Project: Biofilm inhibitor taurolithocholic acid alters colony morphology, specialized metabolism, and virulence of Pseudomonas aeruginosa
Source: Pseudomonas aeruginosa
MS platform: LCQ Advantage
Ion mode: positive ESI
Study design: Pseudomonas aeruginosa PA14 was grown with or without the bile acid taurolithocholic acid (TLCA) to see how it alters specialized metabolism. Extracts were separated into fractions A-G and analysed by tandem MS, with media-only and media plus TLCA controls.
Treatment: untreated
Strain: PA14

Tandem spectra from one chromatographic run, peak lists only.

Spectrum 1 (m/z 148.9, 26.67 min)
72.7 [30] / 101.8 [31] /
105.1 [69] / 115.9 [137] /
116.7 [1000] / 129.8 [62] /
130.9 [173] / 133.3 [65] /
134.6 [150] / 149.0 [59]

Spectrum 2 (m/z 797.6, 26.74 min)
238.2 [200] / 531.5 [265] /
685.3 [736] / 702.2 [214] /
780.4 [158] / 797.5 [1000]

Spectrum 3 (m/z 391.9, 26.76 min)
112.7 [25] / 149.0 [1000] /
163.0 [42] / 166.1 [28] /
166.8 [448] / 180.6 [36] /
259.5 [46] / 260.6 [168] /
278.7 [656]

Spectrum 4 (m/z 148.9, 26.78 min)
101.9 [72] / 116.7 [1000] /
121.1 [48] / 130.0 [81] /
134.0 [163] / 134.7 [228] /
146.0 [20] / 148.9 [164]

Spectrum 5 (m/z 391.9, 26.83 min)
112.7 [37] / 149.0 [1000] /
149.9 [27] / 162.9 [39] /
166.1 [31] / 166.8 [466] /
180.8 [28] / 259.5 [31] /
260.4 [203] / 278.7 [819] /
279.9 [22]

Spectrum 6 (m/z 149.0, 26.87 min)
72.9 [30] / 116.5 [1000] /
121.0 [90] / 130.2 [182] /
131.0 [90] / 134.5 [359] /
148.8 [269]

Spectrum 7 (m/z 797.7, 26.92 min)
407.0 [489] / 438.8 [313] /
455.5 [233] / 504.2 [271] /
521.8 [127] / 558.9 [521] /
590.7 [242] / 634.2 [1000] /
685.1 [267] / 705.4 [359] /
717.6 [390] / 752.8 [862] /
779.3 [40] / 780.1 [206] /
797.7 [917]

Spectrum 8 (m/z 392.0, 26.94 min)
112.5 [43] / 149.0 [1000] /
163.0 [36] / 166.7 [446] /
180.7 [56] / 260.5 [206] /
278.7 [652] / 279.7 [42]

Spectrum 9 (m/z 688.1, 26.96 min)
224.6 [49] / 269.9 [63] /
272.0 [49] / 284.6 [83] /
325.6 [53] / 342.3 [64] /
355.0 [80] / 355.9 [343] /
356.8 [113] / 358.3 [534] /
359.5 [249] / 360.5 [500] /
361.5 [285] / 362.3 [126] /
372.7 [192] / 373.4 [70] /
374.6 [226] / 388.5 [51] /
420.4 [59] / 428.8 [172] /
429.8 [790] / 430.9 [907] /
431.8 [1000] / 432.8 [133] /
446.8 [51] / 461.2 [115] /
461.9 [53] / 462.7 [80]

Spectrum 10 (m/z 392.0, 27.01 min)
112.7 [51] / 149.0 [1000] /
149.9 [48] / 163.0 [46] /
166.7 [602] / 258.8 [36] /
260.4 [234] / 277.7 [22] /
278.7 [764] / 279.8 [38]

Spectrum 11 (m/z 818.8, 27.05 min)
354.7 [160] / 405.3 [141] /
476.5 [168] / 506.5 [87] /
554.2 [42] / 559.9 [254] /
617.2 [335] / 638.2 [280] /
665.3 [79] / 675.5 [381] /
700.8 [131] / 733.3 [147] /
736.9 [408] / 755.3 [106] /
757.7 [1000] / 787.4 [317] /
792.9 [151]

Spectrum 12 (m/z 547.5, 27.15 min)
265.1 [80] / 296.7 [202] /
338.9 [93] / 350.9 [90] /
369.1 [139] / 380.7 [1000] /
385.4 [378] / 395.3 [116] /
396.5 [494] / 399.4 [45] /
400.4 [209] / 437.8 [71] /
475.7 [120] / 493.4 [145] /
503.2 [24] / 508.0 [88] /
514.7 [115] / 515.6 [66] /
519.5 [120] / 525.2 [39] /
528.7 [198] / 531.7 [514] /
535.3 [129] / 539.0 [211] /
547.1 [123]
